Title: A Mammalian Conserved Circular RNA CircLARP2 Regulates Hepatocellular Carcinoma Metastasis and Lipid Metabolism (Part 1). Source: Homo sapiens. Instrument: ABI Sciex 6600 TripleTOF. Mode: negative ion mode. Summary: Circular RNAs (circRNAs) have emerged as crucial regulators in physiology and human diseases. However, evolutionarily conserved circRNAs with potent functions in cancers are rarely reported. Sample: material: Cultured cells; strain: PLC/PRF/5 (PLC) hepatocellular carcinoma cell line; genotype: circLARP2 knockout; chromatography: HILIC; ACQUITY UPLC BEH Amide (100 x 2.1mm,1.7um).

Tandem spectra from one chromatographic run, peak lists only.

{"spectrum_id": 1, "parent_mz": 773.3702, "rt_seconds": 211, "data": [[255.0835,100],[212.0801,11],[241.0713,7],[257.1073,7],[375.1126,7],[375.1371,7],[686.4734,7],[142.9734,4],[256.0809,4],[572.2958,4]]}

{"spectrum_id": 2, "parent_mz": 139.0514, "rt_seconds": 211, "data": [[54.0349,100]]}

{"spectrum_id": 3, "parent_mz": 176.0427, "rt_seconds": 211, "data": [[131.0343,100],[149.0277,100]]}

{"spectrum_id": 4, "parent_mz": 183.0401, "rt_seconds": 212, "data": [[139.0558,100],[111.0576,64],[54.0359,39],[41.9951,10],[52.0172,10],[80.0363,10]]}

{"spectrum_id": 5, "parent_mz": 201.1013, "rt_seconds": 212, "data": [[58.0301,100],[41.9978,33]]}

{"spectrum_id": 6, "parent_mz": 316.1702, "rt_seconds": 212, "data": [[203.0780,100],[74.0230,67],[91.0540,67],[158.0597,67],[178.0348,67],[41.9987,33],[94.9249,33],[115.0285,33],[116.0495,33],[129.1016,33]]}

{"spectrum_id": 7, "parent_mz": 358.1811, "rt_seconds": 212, "data": [[280.2024,100],[149.0500,67],[263.1766,67],[267.0660,67],[296.0983,67],[312.1944,67],[324.1898,67],[72.9425,33],[74.0278,33],[87.9698,33]]}

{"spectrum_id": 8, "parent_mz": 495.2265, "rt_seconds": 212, "data": [[451.1897,100],[255.0882,80],[116.0752,40],[163.0896,40],[170.0238,40],[247.1172,40],[452.2050,40],[157.0650,20],[301.9858,20],[334.1267,20]]}

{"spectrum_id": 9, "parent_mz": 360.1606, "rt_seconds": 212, "data": [[135.0324,100],[108.0209,5],[92.0246,5],[267.0706,3],[74.0230,2],[80.0225,2],[92.9259,2],[149.0465,2],[178.0929,2],[143.1180,1]]}

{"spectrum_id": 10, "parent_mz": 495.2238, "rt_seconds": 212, "data": [[459.2271,100],[189.0731,32],[489.2321,32],[451.1986,26],[373.2211,19],[116.0661,13],[173.0918,13],[415.2306,13],[460.2243,13],[489.2725,13]]}

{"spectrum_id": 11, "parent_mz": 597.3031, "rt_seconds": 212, "data": [[597.3040,100],[142.9718,40],[152.9939,40],[459.2210,40],[283.2779,20],[301.9883,20],[437.2443,20],[437.2766,20],[451.1777,20],[459.2000,20]]}

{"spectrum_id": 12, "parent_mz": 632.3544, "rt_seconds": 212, "data": [[573.2983,100],[597.3040,50],[632.3613,50],[142.9735,25],[264.7838,25],[266.7768,25],[597.3245,25]]}

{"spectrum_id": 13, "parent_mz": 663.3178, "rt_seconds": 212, "data": [[663.3168,100],[548.2838,8],[645.2957,5],[142.9735,3],[548.2607,3],[548.3167,3],[573.2748,3],[585.2600,3],[597.2971,3],[632.3649,3]]}

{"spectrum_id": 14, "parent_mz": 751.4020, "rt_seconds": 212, "data": [[751.4107,100],[663.3132,13],[663.2842,6],[171.0918,3],[171.1028,3],[548.2805,3],[579.2823,3],[645.3064,3],[664.2327,3],[689.3964,3]]}

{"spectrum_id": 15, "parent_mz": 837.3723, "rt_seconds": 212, "data": [[801.3983,100],[751.3760,52],[570.9994,42],[515.9999,31],[552.6618,31],[553.3359,31],[750.5135,31],[771.4015,31],[497.6501,21],[498.9832,21]]}

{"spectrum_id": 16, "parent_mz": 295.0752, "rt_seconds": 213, "data": [[135.0307,100],[74.0242,5],[92.0260,4],[267.0753,3],[111.0532,3],[108.0224,3],[119.0521,2],[148.0789,1],[160.0800,1],[217.0964,1]]}

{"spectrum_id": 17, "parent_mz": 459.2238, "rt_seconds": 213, "data": [[193.9812,100],[140.9762,47],[459.2271,32],[135.0258,16],[246.9781,16],[293.0669,16],[322.0858,16],[70.9439,8],[89.0247,8],[115.0888,8]]}

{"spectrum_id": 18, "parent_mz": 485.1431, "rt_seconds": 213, "data": [[447.1694,100],[135.0324,15],[244.1048,15],[449.1684,15],[459.2452,15],[92.9286,7],[200.0497,7],[213.0513,7],[246.9825,7],[299.9796,7]]}

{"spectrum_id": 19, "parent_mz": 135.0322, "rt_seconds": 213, "data": [[99.9300,100],[65.0171,17]]}

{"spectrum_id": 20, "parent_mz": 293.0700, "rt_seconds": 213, "data": [[135.0307,100],[151.0258,39],[249.0626,17],[201.0447,13],[92.0273,9],[95.0126,9],[134.0219,9],[150.0311,9],[231.0483,9],[283.0699,9]]}

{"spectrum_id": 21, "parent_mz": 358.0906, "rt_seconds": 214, "data": [[150.0587,100],[89.9685,55],[142.9718,55],[296.0959,55],[72.9930,44],[252.1010,44],[125.9425,33],[144.9697,33],[222.0643,33],[280.1977,33]]}

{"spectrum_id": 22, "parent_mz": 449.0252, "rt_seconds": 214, "data": [[135.0324,100],[371.0446,26],[72.9942,10],[142.9769,10],[252.1099,10],[353.0313,10],[413.2174,10],[413.2802,10],[431.0055,10],[91.9667,5]]}

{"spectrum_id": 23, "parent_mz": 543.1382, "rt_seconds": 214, "data": [[135.0291,100],[407.1048,31],[271.0696,25],[356.9787,7],[136.0352,5],[140.9745,5],[195.9727,5],[246.9781,5],[248.9806,5],[293.0717,5]]}

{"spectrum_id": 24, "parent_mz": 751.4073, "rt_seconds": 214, "data": [[751.3993,100],[135.0275,13],[241.0126,6],[349.0901,6],[733.0476,6],[271.0627,3],[352.6855,3],[407.0991,3],[418.2339,3],[469.3151,3]]}

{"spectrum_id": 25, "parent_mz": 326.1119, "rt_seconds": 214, "data": [[236.0796,100],[87.9764,23],[92.9272,23],[135.0339,23],[193.0643,23],[194.0692,23],[208.0843,23],[70.9439,15],[140.9761,15],[206.0643,15]]}

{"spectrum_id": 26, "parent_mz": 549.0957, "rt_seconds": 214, "data": [[165.0243,100],[121.0288,42],[87.9751,21],[195.9706,21],[135.0209,10],[225.0580,10],[355.9756,10],[357.0581,10],[383.0601,10],[407.9754,10]]}

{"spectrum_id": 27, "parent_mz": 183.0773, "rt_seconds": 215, "data": [[109.0191,100],[139.0457,100]]}

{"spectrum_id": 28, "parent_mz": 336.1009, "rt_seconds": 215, "data": [[135.0290,100],[267.0751,35],[123.0545,10],[140.0799,8],[108.0208,4],[111.0546,4],[113.0686,4],[117.0323,4],[146.8656,4],[158.0632,4]]}

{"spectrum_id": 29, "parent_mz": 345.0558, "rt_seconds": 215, "data": [[92.9258,100],[109.0382,50],[123.0576,50],[135.0290,50],[267.0636,50],[290.1130,50]]}

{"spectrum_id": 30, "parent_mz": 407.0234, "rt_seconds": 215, "data": [[135.0307,100],[371.0416,53],[87.9724,21],[92.0232,21],[140.9761,21],[275.0632,21],[123.9477,11],[136.0334,11],[142.9751,11],[177.0443,11]]}

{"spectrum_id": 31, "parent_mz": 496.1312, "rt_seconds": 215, "data": [[267.0636,100],[87.9711,54],[135.0274,54],[140.9861,54],[246.9846,54],[299.9867,54],[360.0914,54],[140.9761,36],[193.9772,36],[195.9785,36]]}

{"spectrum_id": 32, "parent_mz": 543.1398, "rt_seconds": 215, "data": [[135.0290,100],[407.1045,52],[543.1334,47],[271.0648,26],[193.9772,8],[349.0925,8],[335.0750,6],[136.0302,4],[140.9744,4],[195.9824,4]]}

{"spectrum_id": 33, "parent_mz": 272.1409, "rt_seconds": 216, "data": [[41.9978,100],[91.0553,100],[96.9204,50],[137.0647,50],[158.0669,50],[194.0302,50],[229.1280,50]]}

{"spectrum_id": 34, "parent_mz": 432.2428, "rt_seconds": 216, "data": [[432.2375,100],[80.9630,33],[306.2792,33],[350.2542,26],[263.2314,20],[86.0237,13],[92.9273,13],[135.0292,13],[70.9416,7],[94.9222,7]]}

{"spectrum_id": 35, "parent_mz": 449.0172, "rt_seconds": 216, "data": [[74.0242,100],[135.0324,51],[371.0420,33],[294.9704,20],[432.2434,20],[92.9273,13],[316.9896,13],[350.2621,13],[353.0473,13],[430.9969,13]]}

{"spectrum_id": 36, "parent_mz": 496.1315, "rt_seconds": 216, "data": [[449.3115,100],[267.0754,75],[360.0918,69],[87.9725,52],[496.1313,33],[193.9793,23],[202.0522,23],[135.0308,17],[195.9728,17],[246.9848,17]]}

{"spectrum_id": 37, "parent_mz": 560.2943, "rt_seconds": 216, "data": [[530.2629,100],[302.1545,14],[542.2599,14],[135.0275,9],[267.0639,9],[274.1344,9],[88.0437,5],[146.8623,5],[167.0814,5],[202.0542,5]]}

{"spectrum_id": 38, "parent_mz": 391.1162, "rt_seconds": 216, "data": [[123.0561,100],[97.0394,30],[74.0230,20],[83.0459,20],[111.0547,20],[155.0551,20],[267.0775,20],[83.0510,10],[87.9725,10],[100.0003,10]]}

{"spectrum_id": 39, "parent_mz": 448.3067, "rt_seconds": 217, "data": [[448.3022,100],[74.0254,9],[135.0307,2],[386.2985,1]]}

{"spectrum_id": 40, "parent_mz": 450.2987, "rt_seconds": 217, "data": [[448.2992,100],[74.0266,5],[135.0275,3],[135.0373,3],[371.0418,3],[75.0286,2],[92.9232,2],[369.1010,2],[373.0420,2],[388.3117,2]]}

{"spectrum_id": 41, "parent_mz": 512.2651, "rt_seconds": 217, "data": [[448.3141,100],[96.9591,63],[432.2987,25],[450.3007,25],[414.3035,13],[449.2934,13],[449.3143,13],[468.3475,13]]}

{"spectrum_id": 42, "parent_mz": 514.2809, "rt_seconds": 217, "data": [[514.2810,100],[193.9753,7],[301.9736,6],[96.9577,4],[140.9761,4],[299.9869,4],[512.2564,4],[87.9751,3],[195.9668,3],[195.9884,3]]}

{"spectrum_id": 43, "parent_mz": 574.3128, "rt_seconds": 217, "data": [[514.2874,100],[193.9734,19],[266.8066,19],[515.2789,19],[544.3033,19],[544.3263,19],[195.9707,10],[197.9684,10],[260.1332,10],[268.7933,10]]}

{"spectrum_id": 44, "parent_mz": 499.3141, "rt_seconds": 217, "data": [[142.9769,100],[301.9810,92],[195.9766,89],[248.9806,73],[87.9712,71],[303.9767,67],[140.9745,58],[89.9685,54],[193.9773,54],[302.9780,49]]}

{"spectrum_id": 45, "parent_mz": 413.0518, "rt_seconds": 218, "data": [[255.0884,100],[135.0292,67],[127.9405,33],[146.8658,33],[195.9709,33],[197.9646,33],[231.0464,33],[239.0100,33],[371.0421,33]]}

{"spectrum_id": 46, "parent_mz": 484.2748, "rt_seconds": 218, "data": [[448.3026,100],[149.0312,5],[197.9547,5],[449.3027,5]]}

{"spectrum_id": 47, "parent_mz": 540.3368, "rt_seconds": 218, "data": [[135.0292,100],[448.2996,100],[540.3411,100],[87.9712,50],[193.9755,50],[239.0708,50],[256.0903,50],[303.9794,50],[352.9867,50],[354.9668,50]]}

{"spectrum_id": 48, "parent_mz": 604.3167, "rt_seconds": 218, "data": [[560.2761,100],[530.2598,40],[142.9720,30],[408.9841,30],[409.9764,30],[435.4952,30],[604.3134,30],[87.9765,20],[140.9779,20],[193.9814,20]]}

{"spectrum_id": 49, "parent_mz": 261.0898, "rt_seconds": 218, "data": [[74.0267,100],[144.8751,42],[151.0847,42],[82.0680,25],[136.0598,25],[183.1159,25],[86.0289,17],[94.0672,17],[158.0599,17],[183.0722,17]]}

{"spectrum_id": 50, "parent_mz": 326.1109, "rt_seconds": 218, "data": [[236.0756,100],[193.0627,32],[208.0826,24],[140.9746,16],[194.0597,16],[70.9439,8],[87.9699,8],[92.9219,8],[94.9223,8],[123.9463,8]]}

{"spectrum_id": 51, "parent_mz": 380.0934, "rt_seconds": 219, "data": [[344.1174,100],[180.0674,43],[192.0663,43],[282.1087,43],[344.0887,26],[135.0358,17],[140.9713,17],[162.0542,17],[163.0396,17],[176.0717,17]]}

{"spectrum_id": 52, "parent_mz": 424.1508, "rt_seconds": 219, "data": [[394.1429,100],[260.0722,65],[189.0694,64],[172.0767,61],[104.0365,32],[141.0680,32],[74.0230,26],[160.0802,26],[288.0612,26],[337.1208,26]]}

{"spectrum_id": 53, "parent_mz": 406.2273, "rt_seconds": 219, "data": [[80.9643,100],[135.0325,87],[280.2590,51],[324.2558,51],[371.0447,51],[237.2211,38],[41.9960,25],[87.9712,25],[121.9954,25],[140.9712,25]]}

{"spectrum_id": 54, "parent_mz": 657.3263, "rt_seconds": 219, "data": [[657.3342,100],[577.3735,28],[140.9779,14],[193.9794,14],[195.9728,14],[463.0050,14],[70.9439,7],[72.9438,7],[94.9223,7],[96.9537,7]]}

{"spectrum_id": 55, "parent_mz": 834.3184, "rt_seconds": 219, "data": [[747.5029,100],[92.9286,37],[657.3378,37],[152.9939,18],[283.2520,18],[284.7747,18],[286.7652,18],[419.2405,18],[459.9925,18],[496.9893,18]]}

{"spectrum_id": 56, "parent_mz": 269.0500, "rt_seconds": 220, "data": [[135.0341,100],[136.0336,39],[137.0335,29],[92.9300,19],[108.0253,19],[143.0459,19],[87.0498,10],[94.9236,10],[101.0343,10],[115.0526,10]]}

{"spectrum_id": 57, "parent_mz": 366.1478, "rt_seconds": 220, "data": [[94.9236,100],[135.0210,100],[135.0325,100],[136.0303,100],[207.0339,100],[274.8771,100],[322.1414,100],[366.1512,100]]}

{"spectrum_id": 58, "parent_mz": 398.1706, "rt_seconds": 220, "data": [[352.0448,100],[88.0424,67],[146.8692,67],[164.0674,67],[250.1239,67],[41.9988,33],[73.0374,33],[74.0182,33],[146.0580,33],[174.0527,33]]}

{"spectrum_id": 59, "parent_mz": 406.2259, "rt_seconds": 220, "data": [[237.2146,100],[324.2482,94],[80.9643,58],[135.0292,58],[324.2634,58],[121.9877,44],[140.9729,44],[255.2320,44],[280.2496,44],[370.0467,44]]}

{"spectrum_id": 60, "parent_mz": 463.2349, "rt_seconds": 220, "data": [[195.9748,100],[193.9813,66],[142.9719,58],[248.9785,48],[140.9762,47],[197.9685,31],[301.1539,31],[125.9457,24],[301.9787,23],[303.9745,20]]}
